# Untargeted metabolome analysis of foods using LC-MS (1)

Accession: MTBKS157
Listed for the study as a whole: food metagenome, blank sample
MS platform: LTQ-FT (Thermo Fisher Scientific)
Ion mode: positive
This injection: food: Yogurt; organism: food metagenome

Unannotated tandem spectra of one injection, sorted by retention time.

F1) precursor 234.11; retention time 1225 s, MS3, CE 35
147.0310 7
181.2051 7
198.9300 29
211.9321 4
216.1714 14
216.9899 100

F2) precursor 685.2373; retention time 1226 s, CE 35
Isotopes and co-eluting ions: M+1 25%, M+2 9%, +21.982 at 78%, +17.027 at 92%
324.9732 30
343.1023 25
486.9172 26
495.1619 5
505.0403 13
528.6827 14
554.6192 8
584.9324 28
635.6296 33
649.3216 10
666.8292 100
667.4888 16

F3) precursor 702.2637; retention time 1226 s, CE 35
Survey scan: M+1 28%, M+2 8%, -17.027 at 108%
520.1766 44
613.2988 50
642.0216 86
683.8112 35
685.0362 100

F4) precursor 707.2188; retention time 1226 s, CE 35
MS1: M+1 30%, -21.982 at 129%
365.1686 100

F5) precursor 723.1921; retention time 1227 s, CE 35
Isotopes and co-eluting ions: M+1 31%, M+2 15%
381.2388 100
420.3671 20
476.1637 50
489.0110 64
623.1794 50
624.5441 40
677.2990 39

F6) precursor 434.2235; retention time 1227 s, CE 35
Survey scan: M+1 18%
147.0170 8
199.0760 5
216.1714 10
217.0893 9
234.1652 84
288.2071 6
398.2738 2
416.2620 100

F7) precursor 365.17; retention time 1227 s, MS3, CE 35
203.0271 30
298.7011 6
305.2167 100
316.8470 12
347.2944 60

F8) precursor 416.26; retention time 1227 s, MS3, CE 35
147.0919 20
170.1015 16
198.4106 6
199.0578 52
216.0200 100
240.1730 9
270.2836 29
312.0905 3
313.0967 8
329.0012 3
331.1177 8
369.0241 6
381.2564 42
386.1489 6
398.2601 15
399.2112 26

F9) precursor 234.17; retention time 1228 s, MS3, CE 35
147.0308 10
189.1693 5
198.9798 17
216.0302 30
217.1490 100

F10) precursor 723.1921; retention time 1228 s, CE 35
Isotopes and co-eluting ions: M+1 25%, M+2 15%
381.1266 100
387.0953 18
464.1251 16
548.3481 9
658.3463 5

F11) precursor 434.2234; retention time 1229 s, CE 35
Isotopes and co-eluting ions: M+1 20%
147.0187 6
170.1527 3
198.8826 3
216.0859 10
217.0899 10
234.0960 100
288.1034 9
398.1700 2
416.2318 99

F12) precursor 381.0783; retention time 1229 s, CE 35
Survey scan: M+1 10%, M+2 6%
235.0837 72
249.0413 25
291.0154 41
311.9429 69
320.8611 46
325.7516 74
345.0646 44
360.4082 23
363.0696 53
364.1341 10
365.2802 73
371.6541 100

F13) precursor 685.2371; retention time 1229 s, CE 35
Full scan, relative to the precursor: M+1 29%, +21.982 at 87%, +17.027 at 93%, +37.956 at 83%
340.8461 8
342.3236 53
343.2531 6
344.0354 19
502.3240 10
506.2742 22
528.6085 100
622.3524 14
626.5297 46
627.5988 22
632.1452 27
637.3419 15
650.0478 21
668.0620 11

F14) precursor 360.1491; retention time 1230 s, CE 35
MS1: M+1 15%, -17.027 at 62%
162.8565 5
260.2310 8
325.8342 15
343.9019 100

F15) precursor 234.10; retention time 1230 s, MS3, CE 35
147.0793 7
180.9796 2
198.9674 16
216.0092 26
217.0981 100

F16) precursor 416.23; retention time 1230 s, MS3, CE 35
143.1354 2
146.8868 11
169.9902 18
180.2471 2
199.0116 56
201.2575 2
216.1334 100
240.3498 4
270.1325 34
313.2592 7
331.2858 8
357.3476 2
381.3407 36
386.2838 4
398.3167 24
399.3405 20

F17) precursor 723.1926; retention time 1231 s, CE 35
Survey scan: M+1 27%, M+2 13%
227.7114 38
381.5290 100
531.1817 47

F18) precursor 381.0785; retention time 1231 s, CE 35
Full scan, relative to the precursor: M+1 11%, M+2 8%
308.6462 13
320.8995 21
325.5719 100

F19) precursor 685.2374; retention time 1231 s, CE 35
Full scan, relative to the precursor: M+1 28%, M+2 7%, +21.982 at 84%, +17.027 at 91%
196.9634 22
311.3055 42
430.2069 100
452.3077 33
453.7138 58
494.0924 45
505.8658 35
667.5753 36
669.3819 64

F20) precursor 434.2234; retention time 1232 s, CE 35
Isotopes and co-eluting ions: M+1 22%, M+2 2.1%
130.0762 3
147.0167 7
147.9725 3
199.1756 2
200.2137 2
215.9111 3
217.0828 15
218.0472 8
234.0398 63
235.0950 42
289.2924 3
396.9962 4
400.2291 3
416.2019 26
417.3443 100

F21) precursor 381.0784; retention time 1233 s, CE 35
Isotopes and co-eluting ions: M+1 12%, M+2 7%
249.1576 94
281.1555 100
294.7954 12
321.1905 11
334.7650 58
363.2667 60

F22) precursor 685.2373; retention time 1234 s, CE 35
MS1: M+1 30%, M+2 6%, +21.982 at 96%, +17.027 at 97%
451.4658 100
528.7765 12
585.4706 20
626.4814 84
668.0255 79

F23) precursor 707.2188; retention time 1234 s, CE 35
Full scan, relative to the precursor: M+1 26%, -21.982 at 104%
365.1359 100
366.3065 23
537.1943 33

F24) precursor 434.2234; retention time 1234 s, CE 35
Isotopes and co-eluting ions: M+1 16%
130.1706 2
147.0377 8
147.8486 2
199.0976 5
199.9767 3
216.0577 6
217.1293 10
234.1115 100
235.1786 33
288.2438 7
289.1600 3
381.3753 2
382.3239 2
397.0500 2
399.1811 4
416.2484 83
417.3298 81

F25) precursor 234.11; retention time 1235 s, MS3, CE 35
128.9292 14
181.0037 7
189.1450 10
198.9881 29
216.1015 55
217.0059 100

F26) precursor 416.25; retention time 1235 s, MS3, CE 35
144.3531 2
170.0717 32
199.1888 39
216.0881 100
240.0719 9
331.1378 6
381.3380 15
398.5492 7

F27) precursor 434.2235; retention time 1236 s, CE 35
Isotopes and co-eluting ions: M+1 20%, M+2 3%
129.9725 4
170.1521 4
216.2500 3
218.2045 4
234.1215 51
235.1519 75
289.3521 3
318.9089 2
339.0457 3
347.1494 2
389.1461 4
397.1145 7
416.1752 6
417.3041 100

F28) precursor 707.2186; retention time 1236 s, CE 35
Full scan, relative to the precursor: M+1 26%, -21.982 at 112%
365.2358 100
366.1168 38
528.9791 2
677.9472 5

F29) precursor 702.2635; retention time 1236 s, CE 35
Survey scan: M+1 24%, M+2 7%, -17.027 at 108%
347.0525 18
418.9050 43
513.4649 15
571.0905 27
571.8392 23
654.5568 100

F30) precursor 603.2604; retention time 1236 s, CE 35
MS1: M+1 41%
261.1702 100
382.3658 4
432.9009 3
505.2048 11
553.6353 15
557.2123 2
567.3978 2
568.2209 6
585.3016 5

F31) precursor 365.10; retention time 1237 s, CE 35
184.9993 2
203.0462 13
245.1391 8
305.0832 100
306.3514 3
347.2043 60
348.4222 4
353.1292 9
355.7879 3

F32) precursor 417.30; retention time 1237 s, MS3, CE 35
126.0614 14
146.9750 17
153.8878 5
169.9292 17
171.2250 13
181.1105 5
199.8095 29
216.1269 54
217.0453 100
270.0993 9
271.4302 21
297.4237 9
313.1827 8
314.2892 17
331.9262 8
381.6145 22
399.0237 30
400.1540 15

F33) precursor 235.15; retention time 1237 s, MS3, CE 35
148.0224 31
200.1097 35
216.9422 100
218.0546 86

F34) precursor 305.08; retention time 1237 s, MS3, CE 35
185.0674 4
245.1955 100
262.7856 3
274.6662 9

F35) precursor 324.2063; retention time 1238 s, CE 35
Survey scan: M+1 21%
212.1542 3
268.1757 100

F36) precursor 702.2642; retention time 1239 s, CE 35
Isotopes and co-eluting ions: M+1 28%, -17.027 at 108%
543.6888 83
606.8764 14
612.4601 40
613.9361 54
642.8347 99
686.7388 100

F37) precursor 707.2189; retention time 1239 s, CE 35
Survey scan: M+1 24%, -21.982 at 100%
365.2405 100
366.1761 17
536.5486 22

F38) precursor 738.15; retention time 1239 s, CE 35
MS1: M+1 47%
336.0928 17
396.1194 10
455.9559 100
576.1597 11
580.0396 57
648.3595 33

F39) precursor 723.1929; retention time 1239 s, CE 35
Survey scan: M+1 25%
382.2178 100
491.2859 24
582.0634 36
606.9411 28
675.2201 68

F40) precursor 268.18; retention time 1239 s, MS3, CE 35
212.0271 100
252.1618 8

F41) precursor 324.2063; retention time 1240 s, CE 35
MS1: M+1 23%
212.2008 2
268.1838 100

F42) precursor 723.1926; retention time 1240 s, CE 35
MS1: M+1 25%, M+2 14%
568.5754 37
591.3962 63
621.4069 100

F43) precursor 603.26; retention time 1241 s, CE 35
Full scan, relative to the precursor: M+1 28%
219.2244 98
261.2061 100
337.8542 36
544.0980 94

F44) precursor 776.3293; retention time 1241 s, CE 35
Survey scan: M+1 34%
257.1733 8
327.3025 8
345.3712 6
394.7209 9
444.1035 14
472.5154 7
490.0994 30
505.3469 6
513.4138 10
514.3207 12
523.1693 18
531.4010 9
532.3082 7
541.4602 65
542.3875 20
559.3554 100
560.3964 26
582.1756 15
711.5595 13
712.5262 7
738.0391 7
739.9206 41

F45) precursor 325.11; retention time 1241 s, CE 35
212.0002 3
268.1621 100
269.1643 49
315.9758 3

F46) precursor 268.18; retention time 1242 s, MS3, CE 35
212.0605 100
252.1504 4

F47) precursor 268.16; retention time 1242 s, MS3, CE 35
145.1445 27
184.1854 45
212.2708 100

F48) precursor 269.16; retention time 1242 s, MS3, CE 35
211.9674 22
213.1293 100
225.2861 3
253.0809 5

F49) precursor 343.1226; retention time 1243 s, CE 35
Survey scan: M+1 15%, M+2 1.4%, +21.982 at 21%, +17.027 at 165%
145.0210 2
162.9592 16
180.8216 9
203.1812 2
270.8837 2
306.8517 10
321.7463 4
325.0405 100

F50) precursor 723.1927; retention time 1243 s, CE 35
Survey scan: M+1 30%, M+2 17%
381.1686 29
471.7365 100
526.9921 27
707.1175 26

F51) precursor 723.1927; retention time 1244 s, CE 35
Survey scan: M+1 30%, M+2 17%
291.8509 49
383.1511 55
444.1657 43
627.0816 100
707.2245 33

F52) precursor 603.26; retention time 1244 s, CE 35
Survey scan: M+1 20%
260.8850 100
261.6074 35
396.7746 15

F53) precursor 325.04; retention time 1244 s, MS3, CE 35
162.9156 100
305.3149 24
306.9078 15

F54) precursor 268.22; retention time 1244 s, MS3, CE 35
212.0939 100
252.1851 8

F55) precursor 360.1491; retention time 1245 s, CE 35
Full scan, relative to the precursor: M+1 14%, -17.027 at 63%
162.8883 3
270.9811 3
307.0464 4
324.8137 24
342.9612 100

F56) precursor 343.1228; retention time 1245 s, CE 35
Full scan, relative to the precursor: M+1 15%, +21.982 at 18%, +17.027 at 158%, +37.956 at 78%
162.8811 7
297.1310 3
324.9419 100
327.2761 9
334.3647 6

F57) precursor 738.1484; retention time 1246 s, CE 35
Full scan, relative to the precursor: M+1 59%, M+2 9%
292.2486 21
438.1567 37
456.0043 100
514.2916 24
548.6207 49
595.9813 56
619.3321 46
629.6221 46
677.8508 17
702.0633 19
720.1613 51
720.7844 39

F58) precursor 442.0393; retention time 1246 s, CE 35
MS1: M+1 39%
215.1025 12
222.2230 4
226.2028 3
281.1111 3
284.1423 3
362.3243 3
367.9500 7
378.1131 15
381.2249 6
393.7524 2
395.3504 18
396.1010 100
404.9622 5
424.3637 3
429.0257 6

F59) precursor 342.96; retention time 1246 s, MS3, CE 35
179.5553 10
325.0785 100

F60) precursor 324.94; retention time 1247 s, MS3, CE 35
126.8927 27
163.0234 80
307.0201 100

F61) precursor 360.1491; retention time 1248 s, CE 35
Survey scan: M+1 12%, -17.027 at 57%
180.8921 3
306.7315 8
324.9196 20
342.2369 15
343.0102 100

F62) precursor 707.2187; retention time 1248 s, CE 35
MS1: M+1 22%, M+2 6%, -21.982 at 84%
365.2104 100

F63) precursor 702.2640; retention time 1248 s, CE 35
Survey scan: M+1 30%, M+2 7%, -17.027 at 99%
527.5283 59
617.4102 19
638.4014 100
656.2111 68
683.9642 20
684.5712 22
